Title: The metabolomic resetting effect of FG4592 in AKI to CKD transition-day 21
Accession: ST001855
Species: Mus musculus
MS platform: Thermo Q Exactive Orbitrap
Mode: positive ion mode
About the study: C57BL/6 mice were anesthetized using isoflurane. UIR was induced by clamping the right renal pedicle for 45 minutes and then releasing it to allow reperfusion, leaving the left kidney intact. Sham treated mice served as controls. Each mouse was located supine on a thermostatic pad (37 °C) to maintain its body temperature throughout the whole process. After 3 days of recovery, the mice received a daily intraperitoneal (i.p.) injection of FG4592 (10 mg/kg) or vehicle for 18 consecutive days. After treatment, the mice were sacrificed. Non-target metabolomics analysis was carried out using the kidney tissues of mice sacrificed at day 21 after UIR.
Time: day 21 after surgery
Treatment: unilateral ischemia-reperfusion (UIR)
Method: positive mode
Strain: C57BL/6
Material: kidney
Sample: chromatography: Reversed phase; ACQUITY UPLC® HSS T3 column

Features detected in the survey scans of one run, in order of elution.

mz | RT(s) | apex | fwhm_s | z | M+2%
158.1 | 107 | 9.8e5 | 10 | - | -
216.1 | 107 | 7.3e5 | 8 | - | -
198.1 | 107 | 7.0e5 | 7 | - | -
140.1 | 107 | 6.4e5 | 7 | - | -
172.0 | 107 | 4.3e5 | 21 | - | -
217.2 | 107 | 3.3e5 | 17 | - | -
160.1 | 108 | 3.4e6 | 4 | - | -
146.0 | 108 | 3.3e6 | 6 | - | -
173.1 | 108 | 3.1e6 | 4 | - | -
137.0 | 108 | 2.5e6 | 12 | - | -
292.1 | 108 | 2.4e6 | 6 | - | -
260.1 | 108 | 2.4e6 | 4 | - | -
292.1 | 108 | 2.1e6 | 10 | - | -
141.1 | 108 | 1.7e6 | 10 | - | -
172.1 | 108 | 1.5e6 | 6 | - | -
174.1 | 108 | 1.2e6 | 7 | - | -
325.1 | 108 | 1.1e6 | 8 | - | -
146.1 | 108 | 1.0e6 | 10 | - | -
158.0 | 108 | 7.7e5 | 6 | - | -
188.1 | 108 | 7.0e5 | 6 | - | -
206.1 | 108 | 5.0e5 | 7 | - | -
212.1 | 108 | 5.0e5 | 9 | - | -
188.1 | 108 | 4.9e5 | 9 | - | -
337.2 | 108 | 4.9e5 | 10 | - | -
137.1 | 108 | 4.1e5 | 11 | - | -
88.1 | 108 | 3.2e5 | 17 | - | -
317.1 | 108 | 3.1e5 | 23 | - | -
139.1 | 108 | 2.6e5 | 13 | - | -
249.1 | 109 | 3.9e6 | 6 | - | -
194.0 | 109 | 2.5e6 | 7 | 1 | -
148.1 | 109 | 2.5e6 | 6 | - | -
307.2 | 109 | 1.9e6 | 6 | - | -
164.0 | 109 | 1.4e6 | 8 | 1 | -
230.1 | 109 | 1.4e6 | 6 | - | -
148.0 | 109 | 1.1e6 | 6 | - | -
320.1 | 109 | 1.0e6 | 7 | - | -
223.0 | 109 | 9.8e5 | 7 | - | -
262.1 | 109 | 9.0e5 | 5 | - | -
291.0 | 109 | 8.5e5 | 10 | - | -
366.1 | 109 | 8.5e5 | 6 | - | -
241.0 | 109 | 7.3e5 | 6 | - | -
129.1 | 109 | 6.9e5 | 25 | - | -
171.1 | 109 | 6.8e5 | 16 | - | -
234.0 | 109 | 5.4e5 | 19 | - | -
289.1 | 109 | 5.4e5 | 8 | - | -
219.1 | 109 | 5.1e5 | 6 | - | -
318.1 | 109 | 4.6e5 | 4 | - | -
331.3 | 109 | 4.4e5 | 51 | - | -
187.0 | 109 | 4.3e5 | 21 | - | -
307.0 | 109 | 4.1e5 | 7 | - | -
338.1 | 109 | 3.8e5 | 6 | - | -
112.1 | 109 | 3.7e5 | 7 | - | -
214.1 | 109 | 3.2e5 | 8 | - | -
139.1 | 109 | 3.2e5 | 15 | - | -
95.1 | 109 | 3.0e5 | 11 | - | -
168.1 | 109 | 2.9e5 | 11 | - | -
97.0 | 109 | 2.8e5 | 16 | - | -
96.0 | 109 | 2.7e5 | 82 | - | -
178.0 | 109 | 2.5e5 | 11 | - | -
229.2 | 111 | 2.2e6 | 5 | 1 | -
162.1 | 111 | 1.3e6 | 5 | - | -
224.1 | 111 | 7.5e5 | 17 | - | -
152.1 | 111 | 6.8e5 | 10 | - | -
145.1 | 111 | 5.6e5 | 11 | - | -
121.1 | 111 | 5.2e5 | 9 | - | -
132.0 | 111 | 4.7e5 | 9 | - | -
324.2 | 112 | 1.2e6 | 15 | - | -
129.0 | 112 | 6.7e5 | 21 | - | -
119.1 | 112 | 5.6e5 | 15 | - | -
145.1 | 112 | 3.8e5 | 4 | - | -
164.1 | 112 | 3.2e5 | 12 | - | -
135.1 | 112 | 2.3e5 | 11 | - | -
128.1 | 114 | 1.9e6 | 4 | - | -
171.1 | 114 | 1.8e6 | 16 | - | -
120.1 | 114 | 1.6e6 | 11 | - | -
114.0 | 114 | 1.2e6 | 23 | - | -
155.1 | 114 | 1.2e6 | 10 | - | -
160.0 | 114 | 9.0e5 | 23 | - | -
129.1 | 114 | 7.4e5 | 11 | - | -
301.1 | 114 | 5.9e5 | 12 | - | -
177.0 | 114 | 5.2e5 | 24 | - | -
99.6 | 114 | 2.4e5 | 22 | - | -
193.9 | 114 | 2.3e5 | 18 | - | -
145.1 | 115 | 2.9e6 | 13 | - | -
313.0 | 115 | 1.6e6 | 17 | - | -
127.1 | 115 | 9.3e5 | 6 | - | -
111.1 | 115 | 7.8e5 | 6 | - | -
200.1 | 115 | 7.4e5 | 6 | - | -
140.1 | 115 | 6.7e5 | 10 | - | -
166.1 | 115 | 6.2e5 | 16 | - | -
132.0 | 115 | 5.2e5 | 12 | - | -
129.1 | 115 | 5.0e5 | 32 | - | -
148.0 | 115 | 5.0e5 | 6 | - | -
194.1 | 115 | 4.7e5 | 10 | - | -
184.1 | 115 | 3.9e5 | 10 | - | -
167.1 | 115 | 3.2e5 | 18 | - | -
172.1 | 117 | 3.9e6 | 9 | 1 | 22
127.0 | 117 | 2.9e6 | 6 | - | -
137.0 | 117 | 2.4e6 | 7 | - | -
244.1 | 117 | 2.0e6 | 5 | - | -
